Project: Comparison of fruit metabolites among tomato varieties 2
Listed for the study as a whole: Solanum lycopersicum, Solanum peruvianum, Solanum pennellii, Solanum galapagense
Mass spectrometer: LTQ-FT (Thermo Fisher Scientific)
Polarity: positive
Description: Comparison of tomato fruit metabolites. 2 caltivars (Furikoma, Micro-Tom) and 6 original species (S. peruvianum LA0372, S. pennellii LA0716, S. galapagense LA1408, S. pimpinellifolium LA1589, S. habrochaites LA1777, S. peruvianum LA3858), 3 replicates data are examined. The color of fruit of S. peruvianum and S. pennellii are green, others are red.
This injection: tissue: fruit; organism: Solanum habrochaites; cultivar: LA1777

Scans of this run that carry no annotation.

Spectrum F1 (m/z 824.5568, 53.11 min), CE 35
<masses>323.203 337.408 391.027 443.879 529.381 555.007 593.332 609.537 611.505 621.383 627.373 637.351 673.408 683.397 699.507 701.971 719.610 731.604 771.377 781.667 805.726 807.333</masses>
<heights>16 17 15 16 83 38 14 15 100 14 23 15 20 35 15 22 32 21 30 20 35 13</heights>

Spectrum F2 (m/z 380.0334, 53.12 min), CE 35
<masses>311.954</masses>
<heights>100</heights>

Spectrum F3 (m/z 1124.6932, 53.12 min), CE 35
<masses>864.509 949.629 994.593 995.577 1038.568 1062.699 1065.782 1066.603 1067.485 1096.576 1106.595</masses>
<heights>2 1 2 8 4 1 11 100 4 4 32</heights>

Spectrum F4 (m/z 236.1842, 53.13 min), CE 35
<masses>86.069 87.081</masses>
<heights>100 60</heights>

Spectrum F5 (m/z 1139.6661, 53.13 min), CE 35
<masses>1010.438 1053.567 1081.546 1082.628 1111.496 1121.539 1122.505</masses>
<heights>4 2 100 4 3 39 2</heights>

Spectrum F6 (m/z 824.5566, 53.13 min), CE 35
<masses>335.129 487.240 519.283 525.408 529.343 554.281 583.330 609.205 611.344 617.500 677.028 680.575 683.591 691.342 692.454 697.934 701.477 721.849 771.369 780.813 802.088 806.510</masses>
<heights>27 39 19 16 53 27 18 38 69 18 24 16 100 18 42 17 16 32 22 19 18 18</heights>

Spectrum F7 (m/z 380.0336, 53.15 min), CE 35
<masses>311.902</masses>
<heights>100</heights>

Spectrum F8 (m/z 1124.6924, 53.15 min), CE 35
<masses>863.389 864.474 899.650 949.541 994.612 995.618 1037.511 1038.614 1062.675 1065.768 1066.614 1067.589 1095.792 1096.721 1105.817 1106.637 1107.664</masses>
<heights>2 2 1 1 3 7 1 3 2 37 100 4 1 4 8 25 1</heights>

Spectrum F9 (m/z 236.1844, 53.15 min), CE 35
<masses>86.072 87.137</masses>
<heights>100 51</heights>

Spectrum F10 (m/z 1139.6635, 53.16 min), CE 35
<masses>914.406 1010.545 1053.532 1081.537 1082.635 1111.693 1121.598 1122.718</masses>
<heights>2 4 3 100 3 3 40 1</heights>

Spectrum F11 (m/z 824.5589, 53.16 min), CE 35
<masses>335.206 403.106 515.497 529.374 553.752 554.770 559.697 569.592 599.625 609.466 611.448 664.269 683.240 683.882 719.458 755.727 760.917 765.423 771.266 772.115 781.342 811.622</masses>
<heights>34 27 19 62 55 45 20 44 35 35 100 22 23 29 29 22 20 20 43 26 27 39</heights>

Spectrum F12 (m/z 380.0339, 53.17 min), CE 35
<masses>311.931</masses>
<heights>100</heights>

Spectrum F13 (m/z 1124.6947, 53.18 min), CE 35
<masses>863.522 864.475 899.594 949.648 994.461 995.664 1037.764 1038.624 1062.702 1065.582 1066.597 1067.604 1096.708 1105.727 1106.609 1107.728</masses>
<heights>1 2 1 1 2 7 1 3 1 24 100 4 5 6 21 1</heights>

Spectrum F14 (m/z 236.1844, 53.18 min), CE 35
<masses>86.080 87.098</masses>
<heights>100 60</heights>

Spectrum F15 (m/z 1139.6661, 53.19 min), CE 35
<masses>914.518 1010.482 1053.590 1081.553 1082.608 1111.505 1121.590</masses>
<heights>1 4 2 100 3 2 38</heights>

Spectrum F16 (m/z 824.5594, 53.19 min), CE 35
<masses>307.322 309.289 335.408 347.181 433.468 502.727 519.662 529.371 554.492 593.336 611.469 625.277 651.485 660.171 683.335 737.430 739.717 771.453 772.873 805.754 810.727 811.406</masses>
<heights>30 15 42 17 16 16 17 42 80 35 100 20 19 16 32 15 17 18 18 21 27 24</heights>

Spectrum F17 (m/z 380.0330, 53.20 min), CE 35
<masses>311.914</masses>
<heights>100</heights>

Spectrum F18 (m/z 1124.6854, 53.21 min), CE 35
<masses>864.545 882.576 899.443 949.649 994.527 995.637 1038.510 1062.632 1066.017 1066.658 1067.662 1096.671 1106.573</masses>
<heights>2 1 2 1 1 10 5 2 33 100 4 4 31</heights>

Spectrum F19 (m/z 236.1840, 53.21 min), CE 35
<masses>86.045 87.065</masses>
<heights>100 62</heights>

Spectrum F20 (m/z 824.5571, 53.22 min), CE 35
<masses>321.382 335.180 409.456 500.591 505.588 529.350 549.397 554.250 554.994 559.141 609.507 611.537 636.767 637.384 645.831 678.630 745.160 748.870 773.230 806.331 807.426 808.317</masses>
<heights>10 7 6 7 8 29 8 37 14 11 27 100 14 8 7 6 6 6 7 32 8 8</heights>

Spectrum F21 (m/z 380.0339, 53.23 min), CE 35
<masses>311.945</masses>
<heights>100</heights>

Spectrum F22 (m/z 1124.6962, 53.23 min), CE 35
<masses>864.457 899.583 949.649 994.667 995.616 1038.621 1062.752 1065.747 1066.597 1067.532 1096.593 1106.032 1106.690</masses>
<heights>2 2 2 2 8 4 2 21 100 3 4 6 25</heights>

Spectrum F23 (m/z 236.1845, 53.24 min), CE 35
<masses>86.067 87.089</masses>
<heights>100 61</heights>

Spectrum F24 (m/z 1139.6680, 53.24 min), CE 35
<masses>914.446 1010.604 1053.472 1081.593 1082.606 1111.553 1121.592 1122.377</masses>
<heights>1 4 3 100 3 3 39 1</heights>

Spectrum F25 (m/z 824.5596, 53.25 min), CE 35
<masses>309.359 333.292 529.470 548.193 554.723 560.229 569.427 609.263 609.964 611.261 616.581 617.506 631.322 637.538 661.280 750.535 764.404 765.293 771.472 778.538 807.558 810.716</masses>
<heights>10 10 64 18 69 22 10 24 10 100 15 9 16 12 12 43 12 40 25 12 9 32</heights>

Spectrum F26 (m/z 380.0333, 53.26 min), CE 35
<masses>311.913</masses>
<heights>100</heights>

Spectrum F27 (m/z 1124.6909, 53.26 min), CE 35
<masses>863.404 864.580 899.507 949.661 994.551 995.557 1037.588 1038.665 1062.708 1065.618 1066.596 1067.588 1095.483 1096.586 1105.730 1106.630 1107.782</masses>
<heights>2 2 2 1 4 7 2 4 1 47 100 3 1 3 12 23 1</heights>

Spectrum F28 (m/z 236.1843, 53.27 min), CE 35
<masses>86.058 87.066</masses>
<heights>100 57</heights>

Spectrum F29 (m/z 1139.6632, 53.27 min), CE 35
<masses>879.396 914.531 1010.536 1053.609 1081.527 1082.501 1111.807 1121.526 1122.425</masses>
<heights>1 1 3 3 100 4 2 38 2</heights>

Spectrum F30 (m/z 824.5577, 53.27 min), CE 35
<masses>335.393 497.058 503.104 529.323 538.325 541.592 553.876 555.088 609.431 611.551 617.569 626.036 649.389 683.567 701.068 701.683 752.082 765.435 771.243 773.483 806.580 815.034</masses>
<heights>32 53 36 50 24 46 49 23 28 100 12 26 12 60 13 19 14 30 17 24 29 15</heights>

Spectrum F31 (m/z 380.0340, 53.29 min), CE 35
<masses>311.932</masses>
<heights>100</heights>

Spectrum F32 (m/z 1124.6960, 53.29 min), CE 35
<masses>864.429 899.393 949.667 995.448 1038.680 1062.640 1065.880 1066.647 1067.599 1096.663 1106.530</masses>
<heights>3 1 1 8 4 2 17 100 5 4 27</heights>

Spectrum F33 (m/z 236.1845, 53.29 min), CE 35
<masses>86.067 87.116</masses>
<heights>100 53</heights>

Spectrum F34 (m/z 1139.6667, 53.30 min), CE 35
<masses>1010.504 1053.565 1081.564 1082.572 1111.572 1121.587</masses>
<heights>4 3 100 3 2 39</heights>

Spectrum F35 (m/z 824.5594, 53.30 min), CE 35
<masses>335.220 348.713 349.734 395.181 435.993 516.116 529.104 536.018 539.245 553.798 555.117 558.550 560.172 609.635 611.613 673.515 683.498 713.477 749.836 753.478 807.213 810.349</masses>
<heights>30 29 24 32 29 31 69 35 25 71 21 75 23 23 100 60 42 22 24 23 29 35</heights>

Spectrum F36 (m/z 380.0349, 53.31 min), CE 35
<masses>311.951</masses>
<heights>100</heights>

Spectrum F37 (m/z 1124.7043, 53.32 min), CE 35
<masses>864.507 899.491 994.621 995.601 1038.616 1062.605 1066.494 1067.644 1096.687 1106.007 1106.622</masses>
<heights>2 1 1 5 3 2 100 4 3 4 21</heights>

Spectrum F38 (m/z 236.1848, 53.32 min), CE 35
<masses>86.100 87.099</masses>
<heights>100 57</heights>

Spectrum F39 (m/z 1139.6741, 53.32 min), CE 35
<masses>914.521 1010.553 1053.540 1081.533 1082.631 1111.579 1121.583</masses>
<heights>1 4 2 100 3 2 38</heights>

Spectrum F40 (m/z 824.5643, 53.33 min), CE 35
<masses>335.053 361.381 433.309 489.572 529.452 552.385 554.406 555.443 558.365 584.174 595.221 611.405 668.884 673.426 683.663 690.833 693.722 750.432 771.146 772.995 778.152 806.519</masses>
<heights>22 21 21 23 100 24 80 84 49 23 25 76 23 31 47 29 25 39 36 41 35 33</heights>

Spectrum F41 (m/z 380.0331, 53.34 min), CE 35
<masses>311.913</masses>
<heights>100</heights>

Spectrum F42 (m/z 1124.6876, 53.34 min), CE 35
<masses>864.447 899.450 949.662 994.808 995.714 1038.597 1062.675 1065.706 1066.586 1067.642 1096.616 1105.790 1106.598</masses>
<heights>2 1 1 3 7 5 2 24 100 2 4 5 26</heights>

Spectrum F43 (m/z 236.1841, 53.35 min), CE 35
<masses>86.091 87.079</masses>
<heights>100 60</heights>

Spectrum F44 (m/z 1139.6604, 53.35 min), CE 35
<masses>914.588 1010.480 1053.508 1081.542 1082.518 1111.578 1121.579 1122.708</masses>
<heights>1 4 3 100 4 4 40 1</heights>

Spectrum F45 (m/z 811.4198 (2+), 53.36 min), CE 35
<masses>308.140 665.736 666.520 680.201 680.960 722.727 723.452 728.063 736.774 737.456 788.356 788.984 793.609 794.467 802.430 1065.503 1066.474 1164.520 1165.550 1166.576 1221.501 1222.600</masses>
<heights>3 3 17 53 16 12 7 9 100 37 17 4 11 5 3 7 10 10 22 7 5 10</heights>

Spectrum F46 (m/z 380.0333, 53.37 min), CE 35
<masses>311.974</masses>
<heights>100</heights>

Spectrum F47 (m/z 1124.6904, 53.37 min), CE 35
<masses>863.483 864.493 899.533 949.617 994.528 995.640 1037.560 1038.638 1062.676 1065.751 1066.644 1067.608 1095.912 1096.617 1106.071 1106.704</masses>
<heights>1 2 1 1 2 8 1 4 2 29 100 2 2 3 12 21</heights>

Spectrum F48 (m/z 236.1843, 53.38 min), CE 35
<masses>86.043 87.164</masses>
<heights>100 57</heights>

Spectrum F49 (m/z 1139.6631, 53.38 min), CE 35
<masses>879.499 914.474 1010.540 1053.536 1081.539 1082.542 1111.557 1121.595 1122.698</masses>
<heights>1 1 3 3 100 3 3 41 1</heights>

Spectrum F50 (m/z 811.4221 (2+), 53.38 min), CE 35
<masses>308.261 666.320 679.803 680.503 722.926 727.736 728.493 736.785 737.488 788.497 793.621 802.038 994.395 995.469 1065.464 1066.485 1067.480 1164.527 1165.490 1166.422 1221.421 1222.514</masses>
<heights>4 15 8 59 15 3 5 100 32 25 10 5 3 4 5 8 3 11 18 7 3 11</heights>

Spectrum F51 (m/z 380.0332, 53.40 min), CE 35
<masses>311.977</masses>
<heights>100</heights>

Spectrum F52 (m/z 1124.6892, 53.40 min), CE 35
<masses>863.527 864.573 882.475 899.561 949.592 994.547 995.576 1037.697 1038.629 1062.749 1065.552 1066.582 1067.701 1095.567 1096.618 1105.734 1106.638</masses>
<heights>1 1 1 2 1 3 7 1 3 1 44 100 4 2 4 11 21</heights>

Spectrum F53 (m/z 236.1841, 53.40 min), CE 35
<masses>86.101 87.105</masses>
<heights>100 53</heights>

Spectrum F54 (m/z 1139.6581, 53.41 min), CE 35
<masses>914.555 1010.447 1053.678 1081.581 1082.583 1111.590 1121.559</masses>
<heights>1 3 4 100 4 3 40</heights>

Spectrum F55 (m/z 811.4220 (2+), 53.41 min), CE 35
<masses>666.241 667.101 680.296 681.065 722.813 723.546 727.811 728.662 736.788 737.497 788.487 789.482 793.645 802.039 995.305 1066.512 1164.728 1165.618 1166.529 1221.522 1222.588 1223.576</masses>
<heights>11 5 61 13 15 5 4 4 100 34 27 3 10 3 3 7 11 15 9 3 8 4</heights>

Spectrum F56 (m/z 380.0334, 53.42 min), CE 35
<masses>311.982</masses>
<heights>100</heights>

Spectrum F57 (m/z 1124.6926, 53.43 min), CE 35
<masses>863.469 864.560 898.439 899.656 949.655 994.572 995.556 1037.590 1038.606 1062.685 1065.587 1066.609 1067.574 1095.619 1096.697 1105.639 1106.622</masses>
<heights>2 2 1 2 1 4 7 2 4 2 53 100 3 2 4 13 26</heights>

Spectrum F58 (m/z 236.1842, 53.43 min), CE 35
<masses>86.083 87.052</masses>
<heights>100 59</heights>

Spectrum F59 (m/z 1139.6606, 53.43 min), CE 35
<masses>914.458 1010.485 1053.576 1081.583 1082.600 1111.536 1121.548 1122.548</masses>
<heights>2 4 3 100 3 3 39 2</heights>

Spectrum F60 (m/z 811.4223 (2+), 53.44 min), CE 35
<masses>666.266 680.239 680.984 722.965 728.245 736.343 737.004 738.032 788.501 793.571 794.388 802.073 994.503 995.479 1065.395 1066.421 1164.563 1165.554 1166.529 1221.389 1222.487 1223.515</masses>
<heights>14 44 15 15 7 14 100 4 19 10 3 3 3 3 3 7 8 15 4 3 7 3</heights>
